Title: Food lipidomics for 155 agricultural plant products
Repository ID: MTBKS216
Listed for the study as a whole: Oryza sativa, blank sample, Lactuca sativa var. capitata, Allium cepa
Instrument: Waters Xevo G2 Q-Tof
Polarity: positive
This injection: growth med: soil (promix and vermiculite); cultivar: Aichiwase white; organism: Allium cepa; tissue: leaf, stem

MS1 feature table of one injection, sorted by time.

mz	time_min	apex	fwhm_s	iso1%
837.818	9.98	9.3e2	6	-
691.499	9.98	5.3e2	4	-
861.828	9.98	4.6e2	2	-
392.287	9.98	3.9e2	4	-
839.821	9.98	3.5e2	3	-
569.563	9.98	3.4e2	4	-
167.038	9.99	4.2e2	3	-
568.583	10.00	7.1e2	5	57
171.148	10.00	4.2e2	3	-
199.168	10.00	3.4e2	6	-
690.506	10.01	7.3e2	5	33
838.829	10.01	6.9e2	6	39
799.801	10.01	4.7e2	6	-
892.537	10.01	3.9e2	7	-
1219.058	10.01	2.8e2	3	-
190.959	10.02	6.9e2	13	-
910.787	10.02	6.2e2	1	-
960.878	10.02	5.4e2	2	-
782.549	10.03	7.1e2	2	-
910.844	10.03	3.6e2	2	-
427.365	10.03	3.6e2	2	-
241.204	10.03	3.3e2	2	-
984.898	10.03	7.3e2	2	-
118.086	10.03	3.3e2	2	-
1059.979	10.04	4.4e2	3	-
129.098	10.04	4.1e2	2	-
171.150	10.04	3.7e2	2	-
907.510	10.04	3.6e2	3	46
391.284	10.05	1.6e3	18	-
716.520	10.05	3.3e2	2	-
910.865	10.05	3.2e2	2	-
1059.002	10.05	1.5e3	2	-
1035.926	10.05	3.6e2	5	-
999.904	10.05	3.5e2	2	-
691.497	10.05	3.0e2	2	-
858.787	10.06	5.3e2	1	-
338.340	10.06	3.9e2	3	-
958.891	10.06	7.6e2	1	-
1061.006	10.06	5.2e2	2	-
1178.033	10.06	3.7e2	2	-
